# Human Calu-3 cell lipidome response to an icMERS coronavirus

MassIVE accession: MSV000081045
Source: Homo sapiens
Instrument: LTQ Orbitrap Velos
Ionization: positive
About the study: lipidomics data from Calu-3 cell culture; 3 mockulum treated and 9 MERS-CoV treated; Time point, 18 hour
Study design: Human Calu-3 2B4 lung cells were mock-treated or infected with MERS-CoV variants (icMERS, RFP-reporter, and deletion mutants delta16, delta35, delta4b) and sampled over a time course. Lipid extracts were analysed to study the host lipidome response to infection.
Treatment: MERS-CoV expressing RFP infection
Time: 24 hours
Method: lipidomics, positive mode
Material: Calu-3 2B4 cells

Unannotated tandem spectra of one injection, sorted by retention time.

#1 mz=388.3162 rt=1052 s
95.0521 | 2.7
135.0014 | 2.6
141.1425 | 3.5
146.8785 | 3.6
159.1827 | 3.3
168.0839 | 3.0
197.2047 | 2.9
213.1695 | 4.1
218.1013 | 3.1
222.7488 | 3.0
256.2863 | 4.5
265.1313 | 4.0
269.2716 | 31.3
273.1489 | 3.5
274.2175 | 2.7
289.2205 | 6.2
302.9452 | 6.2
304.0083 | 3.4
306.9579 | 2.4
325.8891 | 5.7
326.9416 | 2.5
328.2723 | 11.2
331.2574 | 3.0
333.2181 | 2.5
343.8727 | 3.2
344.7016 | 3.0
347.0296 | 5.1
352.1938 | 5.2
353.2449 | 5.1
356.3786 | 5.9
358.7748 | 2.8
362.9832 | 2.7
364.2921 | 2.4
367.9017 | 3.4
370.3203 | 35.9
371.2992 | 100.0

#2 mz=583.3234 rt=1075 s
265.1608 | 1.2
285.1761 | 1.4
341.3145 | 31.3
351.3091 | 1.3
411.3265 | 2.7
412.3072 | 1.5
415.2888 | 3.1
421.3783 | 3.2
429.4177 | 1.2
451.3055 | 1.6
455.5355 | 1.5
464.3344 | 1.3
474.7034 | 1.8
482.3142 | 2.3
495.3506 | 2.0
498.2494 | 1.4
499.0812 | 4.1
501.1566 | 1.9
503.1963 | 1.5
517.4363 | 2.5
523.5353 | 4.6
524.3560 | 2.6
525.3032 | 2.0
526.0408 | 3.8
527.2502 | 1.8
537.3288 | 2.3
539.5242 | 2.0
541.6157 | 2.0
543.1157 | 1.5
547.1246 | 4.0
564.3170 | 3.2
565.3506 | 100.0
566.3692 | 4.6
572.0733 | 2.3
574.3432 | 1.7
583.3154 | 10.8

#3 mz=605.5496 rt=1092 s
135.0272 | 1.9
148.8840 | 1.8
151.1064 | 2.4
163.1030 | 3.1
247.2299 | 6.2
249.2916 | 3.1
265.2138 | 35.8
266.2084 | 2.7
267.2503 | 15.8
268.2319 | 1.8
284.1160 | 1.1
321.2740 | 7.5
323.3989 | 2.4
341.1673 | 1.6
361.3048 | 1.2
367.2424 | 1.2
377.2470 | 1.3
397.2571 | 1.2
401.2472 | 1.3
421.2531 | 1.2
477.9810 | 1.3
489.4931 | 1.4
520.3157 | 2.4
531.5941 | 4.6
541.0022 | 1.3
545.2650 | 3.7
546.1968 | 4.7
547.7950 | 1.6
549.5421 | 1.6
550.3904 | 2.3
561.4340 | 1.9
563.2530 | 2.0
570.0889 | 1.5
587.4253 | 15.6
588.4559 | 15.4
605.5564 | 100.0

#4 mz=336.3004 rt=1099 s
89.0430 | 10.6
122.0223 | 7.3
137.0286 | 8.6
144.9983 | 6.7
151.0980 | 6.5
155.0205 | 11.0
164.1414 | 18.2
178.0906 | 15.1
192.0880 | 17.7
194.1563 | 15.3
200.1646 | 7.1
208.1006 | 10.6
217.1479 | 8.6
224.2082 | 9.9
226.0753 | 12.8
229.1589 | 7.2
235.1273 | 8.1
237.2649 | 13.2
242.1638 | 7.6
248.0562 | 18.9
249.0741 | 15.5
265.1704 | 6.4
266.2414 | 12.8
268.1801 | 7.8
275.3039 | 9.1
276.2025 | 27.9
279.0623 | 20.0
280.2047 | 26.4
283.1761 | 11.8
291.1246 | 21.5
291.9199 | 8.4
294.3184 | 26.8
300.2274 | 13.2
308.1761 | 12.2
318.2868 | 100.0
319.2986 | 35.8

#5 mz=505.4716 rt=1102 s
128.9528 | 6.3
139.0749 | 5.3
174.1263 | 5.9
180.2177 | 5.7
194.2479 | 4.7
214.0602 | 6.1
240.9221 | 6.2
363.2900 | 10.4
364.2931 | 100.0
376.1828 | 6.2
447.3424 | 5.8

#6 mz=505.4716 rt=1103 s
128.0950 | 3.0
149.0923 | 5.2
228.1206 | 7.1
229.1012 | 2.6
243.2388 | 3.0
261.2268 | 10.4
278.1926 | 70.7
279.1566 | 5.2
282.1107 | 2.9
296.1168 | 2.7
348.3345 | 3.0
363.2796 | 16.0
364.2828 | 100.0
365.3696 | 3.5
375.2433 | 2.9
379.4346 | 2.6
417.4289 | 4.1
419.7815 | 6.9
421.3207 | 3.7
423.2301 | 6.1
424.3098 | 3.1
429.3113 | 3.7
443.3218 | 3.0
445.2544 | 10.2
446.4189 | 2.7
447.2907 | 13.6
448.3046 | 4.0
449.2044 | 8.3
459.2828 | 4.1
461.1964 | 5.2
463.4972 | 3.7
469.5125 | 5.1
487.3511 | 55.7
488.3317 | 62.8
489.3306 | 4.4
496.6791 | 4.4

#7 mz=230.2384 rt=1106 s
58.0425 | 4.3
74.0604 | 7.4
85.1047 | 5.4
86.1117 | 5.0
88.0205 | 100.0
89.0830 | 45.4
99.9720 | 10.7
101.1110 | 4.6
102.0305 | 71.2
103.0198 | 38.1
112.1313 | 3.7
116.0526 | 19.2
117.0308 | 22.7
130.1189 | 9.9
131.0519 | 16.5
136.1562 | 3.3
145.1424 | 11.7
159.1685 | 9.0
173.1302 | 3.6
187.1779 | 4.0

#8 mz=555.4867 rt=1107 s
195.1380 | 6.3
220.1328 | 5.0
243.2987 | 7.7
248.1408 | 6.4
261.3211 | 6.8
270.8336 | 9.7
326.2605 | 4.8
327.3189 | 29.7
328.1930 | 100.0
329.2027 | 46.5
383.2967 | 4.8
415.3986 | 15.9
425.4398 | 9.9
430.4017 | 5.5
441.5101 | 4.8
453.4063 | 7.1
461.3990 | 6.1
470.1459 | 13.4
472.3471 | 11.1
473.2530 | 5.3
479.3756 | 5.8
481.3505 | 8.6
493.4653 | 8.6
495.4726 | 26.1
496.4395 | 8.0
497.4280 | 23.6
498.3365 | 7.1
509.3848 | 7.8
510.5014 | 9.1
511.2596 | 9.8
512.6710 | 6.6
517.3613 | 13.9
537.4986 | 52.9
538.5400 | 55.1
539.5240 | 45.8
547.3210 | 17.4

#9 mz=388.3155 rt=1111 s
155.0133 | 2.9
169.1241 | 3.5
193.0169 | 2.9
201.1931 | 3.2
217.1244 | 5.0
237.0445 | 3.2
254.2714 | 3.5
265.1619 | 4.1
266.2429 | 2.9
269.2394 | 6.0
269.8660 | 3.8
273.1934 | 4.0
286.2176 | 2.9
300.2994 | 4.9
304.9845 | 11.2
306.3381 | 4.0
311.1989 | 3.7
312.0452 | 3.1
314.2245 | 6.6
315.1537 | 4.0
316.3151 | 3.4
317.2640 | 3.7
319.1815 | 4.8
326.1028 | 3.4
328.1826 | 15.1
329.1625 | 6.6
331.0378 | 3.4
332.1435 | 11.7
341.2632 | 3.8
342.2788 | 3.9
347.1874 | 17.8
353.0891 | 5.7
370.2498 | 47.6
371.3302 | 100.0
372.2565 | 5.0
380.2836 | 6.7

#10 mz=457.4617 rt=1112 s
228.2367 | 57.2
229.2266 | 100.0
230.2212 | 59.2
372.3189 | 1.1
383.3161 | 1.0
397.3768 | 1.6
439.4599 | 4.2
440.4481 | 1.6

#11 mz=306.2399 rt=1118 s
99.1090 | 5.2
122.9517 | 11.4
150.1314 | 3.8
163.1572 | 10.0
176.1720 | 3.4
178.9414 | 3.7
180.0801 | 12.9
182.1605 | 5.9
187.2181 | 6.4
193.9889 | 2.4
195.1930 | 4.8
204.2064 | 3.8
205.1441 | 3.4
212.2271 | 2.6
215.2089 | 7.1
222.2755 | 3.4
223.0773 | 5.9
232.2648 | 3.2
233.1046 | 5.6
236.2136 | 3.6
246.1723 | 19.6
247.2419 | 2.7
249.2592 | 3.6
250.2423 | 7.5
251.0026 | 11.5
260.1615 | 24.8
262.1991 | 5.4
264.1160 | 8.0
265.1023 | 21.6
270.3046 | 7.2
271.2745 | 16.3
278.2875 | 2.5
288.2045 | 82.2
289.2607 | 73.5
290.1633 | 10.1
306.2428 | 100.0

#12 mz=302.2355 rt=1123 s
236.0782 | 2.7
286.9627 | 2.6
302.2365 | 100.0

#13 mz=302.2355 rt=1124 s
105.0899 | 1.3
134.9187 | 2.3
149.0708 | 2.5
159.1224 | 2.1
160.9570 | 1.1
171.0678 | 1.5
177.1526 | 1.2
181.0307 | 1.6
186.8736 | 2.5
187.8723 | 2.8
190.1154 | 2.2
194.1424 | 2.5
200.1037 | 2.6
201.1425 | 7.6
203.0906 | 1.6
206.1995 | 3.8
208.0877 | 1.8
211.0252 | 1.1
217.1214 | 1.7
218.1484 | 1.7
222.1102 | 3.7
223.1606 | 1.9
225.2091 | 1.5
232.2218 | 2.0
233.1066 | 1.2
236.2133 | 3.0
239.2172 | 1.3
242.0882 | 3.2
243.1984 | 3.3
244.2086 | 1.4
246.0898 | 5.9
260.2113 | 2.6
267.0185 | 31.4
274.2840 | 2.9
284.2827 | 24.9
285.1915 | 100.0

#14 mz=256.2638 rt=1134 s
69.0112 | 1.6
85.0260 | 6.5
95.0686 | 2.4
115.0427 | 2.4
116.0940 | 2.6
125.0888 | 1.8
126.9369 | 3.5
136.0947 | 3.4
136.9973 | 3.0
139.0213 | 3.3
140.1303 | 10.1
141.1539 | 7.1
142.0966 | 4.8
157.0339 | 5.5
169.0162 | 5.1
171.1106 | 5.2
172.9759 | 5.9
181.9281 | 3.9
186.0111 | 11.0
192.2142 | 3.9
195.1781 | 1.6
196.1293 | 38.7
197.2087 | 8.1
198.0747 | 5.7
200.1984 | 6.0
201.1836 | 1.5
203.1584 | 4.4
210.2272 | 39.6
211.1508 | 3.9
213.1112 | 4.9
220.1239 | 29.4
222.1946 | 1.9
224.2656 | 5.8
228.7630 | 7.0
238.2352 | 100.0
239.1658 | 52.1

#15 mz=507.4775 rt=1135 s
237.1259 | 4.3
249.1935 | 5.2
255.2592 | 4.0
279.3471 | 9.6
280.2155 | 6.7
281.1951 | 6.4
319.2340 | 5.9
335.2610 | 6.1
363.9534 | 4.8
375.3636 | 6.2
377.8430 | 4.1
381.4623 | 6.4
382.3291 | 4.1
390.1076 | 4.5
393.7494 | 15.3
409.3116 | 7.0
419.4549 | 9.7
422.1884 | 10.5
423.1877 | 15.1
425.3928 | 4.0
431.4392 | 14.2
432.4119 | 6.2
435.7059 | 4.3
444.0779 | 4.3
445.4858 | 11.8
446.7060 | 4.0
447.4251 | 37.6
448.2057 | 4.0
449.4059 | 20.7
465.3849 | 7.4
471.4604 | 8.8
489.3920 | 100.0
490.3747 | 33.6
491.1771 | 7.6
492.2841 | 5.5
498.7357 | 6.1

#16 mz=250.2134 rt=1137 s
93.0789 | 10.4
95.1014 | 23.9
99.1029 | 5.3
109.0026 | 9.5
122.1626 | 4.3
123.1267 | 40.7
138.1680 | 5.8
148.0621 | 34.7
176.0641 | 10.6
177.1638 | 5.4
179.2285 | 12.8
180.1298 | 12.2
190.2024 | 21.9
218.0419 | 25.0
231.1982 | 42.7
232.2446 | 100.0
233.2517 | 25.1

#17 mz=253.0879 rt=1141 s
59.0776 | 10.2
95.0703 | 5.8
96.8925 | 4.0
109.0720 | 6.8
114.0601 | 1.9
123.0823 | 6.9
125.1175 | 3.6
126.9901 | 3.1
129.0741 | 4.1
135.1485 | 2.4
137.0096 | 7.1
138.1587 | 5.5
139.0502 | 3.8
150.1243 | 2.2
151.1438 | 7.5
155.0789 | 5.9
161.1802 | 2.8
165.1318 | 4.4
168.9993 | 4.7
175.0098 | 2.9
177.1155 | 2.0
178.1230 | 3.3
179.1740 | 4.2
183.2052 | 2.1
189.2337 | 2.1
192.9692 | 17.4
195.0413 | 21.7
196.1562 | 9.2
197.1897 | 4.0
207.1345 | 11.5
211.0254 | 40.2
217.2083 | 24.3
218.1725 | 37.6
225.2061 | 3.3
235.1891 | 100.0
236.1978 | 73.5

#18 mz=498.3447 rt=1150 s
105.0963 | 2.7
184.0188 | 13.2
184.9960 | 9.5
185.9971 | 6.8
270.7640 | 1.3
416.2830 | 1.2
437.3073 | 2.1
438.3224 | 1.1
440.3885 | 3.2
441.3433 | 1.2
442.3765 | 7.2
462.2630 | 1.3
478.4989 | 4.8
480.4025 | 100.0
481.4708 | 8.2

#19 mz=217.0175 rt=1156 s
78.9250 | 1.1
82.1164 | 2.9
89.1234 | 5.0
93.1051 | 2.1
111.1150 | 8.2
114.0592 | 2.8
115.0014 | 10.1
119.1215 | 11.0
121.1220 | 1.0
125.1028 | 4.7
129.1614 | 11.4
133.0423 | 34.3
135.1298 | 14.2
143.0317 | 6.4
144.0668 | 3.4
147.1906 | 17.6
149.0995 | 2.4
155.1105 | 77.2
155.9593 | 6.6
157.0503 | 93.0
158.1098 | 16.6
159.0712 | 3.9
161.1334 | 9.0
163.1690 | 2.8
173.1086 | 75.6
175.8469 | 76.0
180.1986 | 2.9
187.1343 | 2.0
188.1001 | 3.7
190.1468 | 2.5
199.1413 | 100.0
200.1376 | 9.2

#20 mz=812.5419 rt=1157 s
207.9096 | 15.6
341.3527 | 1.2
528.2665 | 1.5
548.3358 | 1.0
605.5939 | 16.5
606.5956 | 1.4
627.6019 | 100.0
628.5220 | 1.7
714.6377 | 6.1
715.6664 | 2.7
725.5809 | 13.1
726.7097 | 1.9
727.3419 | 1.9
728.1194 | 1.2
753.7882 | 1.7
794.5873 | 1.3
795.5438 | 1.4

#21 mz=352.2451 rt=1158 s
137.0353 | 3.1
141.0445 | 2.4
147.9592 | 2.1
160.0973 | 3.2
162.9684 | 2.9
164.0857 | 6.8
165.1723 | 8.9
175.0831 | 3.1
180.1408 | 2.9
191.9569 | 3.2
193.0890 | 5.5
194.1917 | 8.9
205.8596 | 3.4
230.1149 | 2.3
238.1454 | 3.2
241.2723 | 1.9
243.0999 | 2.9
244.1932 | 2.4
262.2415 | 4.2
264.9329 | 2.5
268.3238 | 2.2
270.2995 | 6.5
275.1365 | 2.5
276.3295 | 2.2
278.2578 | 3.9
285.9582 | 2.0
292.2961 | 10.8
293.3452 | 9.6
294.2100 | 12.1
296.2508 | 7.9
306.2859 | 12.2
308.2586 | 5.5
316.3406 | 3.7
317.3710 | 14.5
334.2915 | 100.0
335.2960 | 92.7

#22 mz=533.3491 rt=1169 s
209.1825 | 6.7
234.1351 | 6.9
273.1949 | 7.0
283.2726 | 7.2
303.3510 | 8.8
309.3177 | 7.1
327.2000 | 10.1
339.2773 | 14.1
365.3104 | 13.1
392.3763 | 21.6
399.3886 | 11.3
401.2945 | 9.6
419.2654 | 10.0
434.4333 | 14.4
444.8935 | 13.4
446.4008 | 9.3
448.2804 | 7.7
449.0982 | 8.8
451.2315 | 31.1
457.3241 | 7.4
459.2369 | 11.6
471.1940 | 7.9
473.3771 | 43.1
475.3485 | 25.4
477.3370 | 17.6
480.8897 | 12.0
487.1487 | 31.1
488.3569 | 22.4
491.5609 | 8.1
497.4225 | 20.6
501.4627 | 9.5
514.5559 | 23.7
515.4501 | 100.0
516.4604 | 22.4
524.1895 | 8.5
525.2184 | 28.4

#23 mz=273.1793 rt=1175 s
102.1057 | 1.8
106.9488 | 2.6
108.9887 | 2.0
130.9837 | 3.6
132.9878 | 2.8
135.0690 | 28.9
137.1031 | 6.8
145.0815 | 2.7
149.1308 | 17.3
152.0783 | 1.7
153.1188 | 3.3
162.8997 | 17.7
165.1109 | 4.7
171.1953 | 2.2
173.1511 | 8.6
175.1788 | 15.3
180.1164 | 4.4
189.1578 | 40.0
199.1354 | 16.5
201.0865 | 7.1
203.1572 | 14.7
209.2043 | 2.1
213.2140 | 13.5
215.1534 | 15.3
216.1271 | 2.6
217.1470 | 30.7
217.7946 | 9.0
228.1924 | 4.9
229.1750 | 2.9
230.0027 | 6.7
231.1749 | 19.2
243.1208 | 3.0
245.3009 | 14.0
246.9194 | 2.1
255.2420 | 100.0
256.2618 | 7.8

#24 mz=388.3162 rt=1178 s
122.9867 | 6.3
125.0382 | 3.3
129.1241 | 2.9
137.9477 | 2.3
163.1206 | 4.2
165.0938 | 3.4
183.0361 | 4.7
207.0915 | 3.1
235.2119 | 3.4
246.9838 | 2.4
256.1182 | 5.4
270.9751 | 3.0
272.3213 | 3.0
273.2601 | 3.7
276.1735 | 2.4
287.2098 | 3.8
290.3346 | 3.6
294.2746 | 2.7
302.1950 | 7.2
314.1274 | 3.0
325.3789 | 9.0
326.2432 | 2.9
328.2862 | 27.3
329.2419 | 3.8
331.2417 | 4.3
332.3335 | 5.4
344.3055 | 2.8
346.3062 | 8.8
347.2224 | 3.9
347.9273 | 2.6
353.2780 | 3.7
360.3091 | 2.7
370.3449 | 39.2
371.3351 | 100.0
372.3991 | 6.7
380.0896 | 5.7

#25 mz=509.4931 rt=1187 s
219.2252 | 1.5
220.2245 | 2.6
221.2786 | 2.5
237.2518 | 2.2
238.1903 | 3.4
239.1888 | 2.5
254.2481 | 60.8
255.2422 | 100.0
256.2350 | 54.6
257.0388 | 1.1
421.3722 | 1.1
449.4537 | 1.5
491.3889 | 4.5
492.3503 | 2.0

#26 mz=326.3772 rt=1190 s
266.9889 | 0.6
284.2957 | 0.8
291.2685 | 0.6
298.3106 | 17.4
309.2796 | 0.8
326.3783 | 100.0

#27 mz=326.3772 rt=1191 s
97.0701 | 1.3
99.0788 | 1.1
111.0462 | 1.2
124.9937 | 1.3
174.8575 | 1.6
179.1923 | 1.6
181.0615 | 1.2
183.0802 | 1.9
193.1867 | 1.5
194.2290 | 2.2
195.2483 | 1.2
197.2250 | 1.7
199.1547 | 2.0
207.0078 | 1.5
213.1595 | 2.6
221.1765 | 1.2
225.1692 | 1.1
238.1633 | 1.4
250.9579 | 10.0
253.1395 | 2.5
254.2905 | 1.8
256.1309 | 1.6
264.1926 | 1.1
266.0348 | 5.9
267.1739 | 8.9
268.2205 | 1.8
270.2135 | 1.3
280.2972 | 1.8
284.2031 | 2.8
285.1254 | 2.4
291.3528 | 12.7
298.2985 | 100.0
299.2867 | 7.6
308.2545 | 20.2
309.3521 | 30.7
326.3748 | 99.8

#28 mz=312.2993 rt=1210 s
95.0308 | 2.4
111.1128 | 2.3
123.1223 | 1.9
134.9582 | 2.0
136.0605 | 3.6
152.0974 | 4.4
157.1237 | 2.2
166.1068 | 2.0
169.0758 | 2.0
172.0350 | 4.8
180.1477 | 3.0
185.9434 | 6.8
200.0442 | 2.3
214.0504 | 3.6
225.1448 | 1.8
226.9854 | 2.0
228.1524 | 3.4
237.2407 | 2.1
239.2056 | 3.4
242.1042 | 5.0
249.2108 | 3.5
252.2768 | 5.3
253.2494 | 3.2
254.1829 | 2.0
255.1335 | 2.8
256.1461 | 4.2
257.2277 | 3.0
266.1992 | 1.7
267.2536 | 5.4
268.2921 | 5.2
270.1697 | 6.4
277.2401 | 3.7
284.2720 | 100.0
285.2699 | 3.5
294.3039 | 29.1
295.3108 | 8.8

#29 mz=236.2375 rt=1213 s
55.0027 | 1.4
71.0676 | 2.8
83.0884 | 13.9
95.0832 | 5.2
97.0874 | 13.2
99.0742 | 2.3
109.0336 | 8.4
110.0105 | 1.6
113.0898 | 1.6
114.0905 | 1.4
121.1211 | 5.6
123.0499 | 13.7
124.9727 | 3.7
129.0448 | 1.8
135.0812 | 21.1
137.0590 | 19.4
139.0739 | 7.8
145.0967 | 1.3
149.0768 | 11.7
151.1779 | 5.0
153.1323 | 3.0
155.0837 | 2.1
162.0974 | 1.1
163.1883 | 5.0
165.0431 | 1.3
167.0299 | 2.0
177.1792 | 8.8
178.0612 | 2.3
179.1548 | 7.1
190.0852 | 1.1
194.9663 | 90.3
208.2189 | 4.6
219.1826 | 100.0
220.2732 | 2.2

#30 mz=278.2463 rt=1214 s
205.0761 | 18.8
243.2103 | 46.3
261.2210 | 100.0
264.0229 | 19.5

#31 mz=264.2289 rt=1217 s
81.0033 | 4.8
95.0157 | 4.8
109.1237 | 7.5
123.0227 | 29.2
135.0730 | 35.6
136.0264 | 10.6
137.0552 | 8.4
146.0957 | 5.9
147.1758 | 5.7
149.1098 | 14.2
150.1328 | 13.3
151.1400 | 18.8
152.1814 | 5.0
161.1247 | 7.2
163.1745 | 11.6
164.1560 | 7.6
165.1635 | 24.4
166.1189 | 12.2
175.1172 | 42.4
176.1893 | 13.0
179.0872 | 6.4
189.1993 | 6.4
190.0423 | 5.9
191.2049 | 8.1
194.2126 | 21.3
204.2042 | 5.9
205.1895 | 8.6
206.1824 | 7.6
207.2184 | 9.8
208.2256 | 19.2
219.1766 | 7.2
222.1655 | 15.4
229.1264 | 5.8
236.1948 | 8.1
246.1729 | 100.0
247.1539 | 22.9

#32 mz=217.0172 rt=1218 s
95.0616 | 1.2
105.0036 | 1.2
114.9184 | 6.4
118.9818 | 2.5
123.1441 | 2.1
128.9973 | 1.1
133.0570 | 4.6
135.0788 | 2.9
135.9993 | 1.1
147.0463 | 10.8
155.1389 | 38.3
156.9736 | 100.0
158.1574 | 8.1
161.0970 | 2.6
173.0530 | 48.9
175.1151 | 16.4
175.9574 | 31.1
182.0259 | 1.3
189.1389 | 10.4
199.0933 | 65.1
200.1828 | 5.3

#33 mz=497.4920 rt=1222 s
171.1727 | 4.0
184.0889 | 8.1
185.1443 | 5.1
194.1269 | 5.8
242.2961 | 12.1
247.1147 | 6.1
249.2734 | 3.9
253.2368 | 6.3
254.2875 | 21.8
255.2293 | 49.4
256.2875 | 24.1
269.2434 | 4.2
276.9815 | 4.9
293.3179 | 4.3
295.2551 | 11.3
297.3029 | 4.5
321.2083 | 7.3
325.0759 | 9.0
364.3104 | 4.8
365.2181 | 5.4
367.3401 | 4.8
381.3340 | 6.5
395.8030 | 5.3
409.4026 | 13.0
423.3876 | 8.7
435.3145 | 3.9
437.2669 | 38.2
439.4360 | 14.9
440.2888 | 5.9
441.4236 | 20.1
442.3984 | 9.0
461.3925 | 11.6
465.4442 | 3.8
479.4053 | 100.0
480.5551 | 37.8
489.4615 | 4.8

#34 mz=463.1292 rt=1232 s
128.0585 | 51.8
193.0151 | 87.4
403.3204 | 100.0

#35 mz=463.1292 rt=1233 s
122.9987 | 3.4
193.0399 | 13.7
249.2166 | 3.5
255.1783 | 9.9
259.1577 | 3.7
274.1252 | 5.0
279.3128 | 6.9
285.1864 | 3.9
297.0818 | 5.0
304.9881 | 8.8
319.2417 | 4.7
323.2479 | 3.7
333.2952 | 3.8
337.2911 | 3.4
361.3476 | 3.7
371.4087 | 3.7
375.3180 | 12.9
379.2163 | 7.0
381.3471 | 6.3
387.3606 | 3.9
389.3419 | 6.9
399.2571 | 4.0
401.4048 | 3.5
403.3247 | 26.5
404.4289 | 7.4
405.4609 | 15.8
407.3347 | 4.3
417.4591 | 6.4
419.4354 | 6.2
421.5186 | 4.8
425.3610 | 3.4
427.4373 | 17.9
444.4625 | 17.3
445.3998 | 100.0
446.2302 | 46.2
447.1310 | 3.5

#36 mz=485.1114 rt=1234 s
133.0434 | 53.0
139.1025 | 2.6
147.0372 | 6.0
150.9603 | 1.6
153.0449 | 1.9
169.0225 | 10.2
187.0341 | 3.8
242.2443 | 80.6
243.2624 | 100.0
244.2612 | 11.0
279.2383 | 1.8
285.2687 | 1.9
303.2950 | 1.9
333.3095 | 8.4
335.3311 | 4.4
351.2213 | 18.6
359.3358 | 1.7
367.3610 | 1.5
368.8342 | 1.6
409.2926 | 1.5
411.2944 | 1.6
422.4298 | 1.6
425.4002 | 4.5
441.2134 | 1.7
443.3141 | 1.5
449.4517 | 2.4
466.3622 | 4.8
467.4391 | 13.4
468.4609 | 2.6

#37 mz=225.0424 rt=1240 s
95.0956 | 1.8
97.0497 | 4.3
105.0524 | 1.9
110.1183 | 1.2
111.1480 | 3.1
121.0907 | 1.3
123.1085 | 6.7
124.1005 | 5.9
127.0507 | 2.4
133.0760 | 2.2
137.0782 | 4.0
137.9272 | 1.4
143.0609 | 1.5
148.1450 | 1.5
149.1591 | 5.8
150.1455 | 1.6
153.1897 | 1.6
163.1625 | 1.5
164.0598 | 1.4
165.0797 | 8.5
166.0792 | 2.5
168.1682 | 2.1
169.2017 | 1.9
179.1690 | 11.3
180.2043 | 2.7
181.1772 | 4.6
182.1824 | 6.0
183.1613 | 7.5
184.2089 | 3.5
189.2151 | 12.4
197.1678 | 6.8
197.8748 | 4.0
207.1773 | 100.0
208.1434 | 13.7
209.0485 | 70.0
210.9812 | 8.1

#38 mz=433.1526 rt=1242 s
159.0329 | 2.0
187.0271 | 1.0
215.0965 | 9.4
223.0028 | 6.3
226.9676 | 1.1
243.2404 | 1.4
244.9654 | 7.6
271.1822 | 11.5
279.0722 | 25.9
321.0455 | 24.5
335.1681 | 81.9
377.0923 | 100.0
415.3782 | 2.3
416.3408 | 2.0

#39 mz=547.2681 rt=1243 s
207.1016 | 2.6
221.1862 | 4.2
269.1685 | 3.8
282.8496 | 3.1
293.2242 | 4.3
309.3022 | 3.1
316.2909 | 2.6
336.2533 | 3.8
353.2387 | 5.7
365.2389 | 4.2
378.2422 | 4.7
413.4676 | 3.2
414.7760 | 3.6
417.4789 | 2.8
424.3458 | 3.3
442.4302 | 2.7
448.8873 | 3.0
459.3449 | 8.0
465.2858 | 4.8
475.7636 | 3.2
486.5146 | 3.6
487.4124 | 24.3
489.4454 | 17.7
490.3812 | 18.6
491.2980 | 60.7
501.5522 | 4.6
502.7908 | 5.4
503.4516 | 4.0
504.8680 | 8.8
506.4567 | 7.0
511.5198 | 4.2
517.2990 | 2.7
528.7005 | 17.6
529.4119 | 100.0
530.4747 | 36.0
537.9995 | 4.1

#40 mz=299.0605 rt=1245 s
95.0848 | 83.5
97.1012 | 70.2
109.1011 | 100.0
129.0100 | 52.2
211.0553 | 60.5
243.1383 | 66.6
272.1334 | 45.7
277.9397 | 54.2
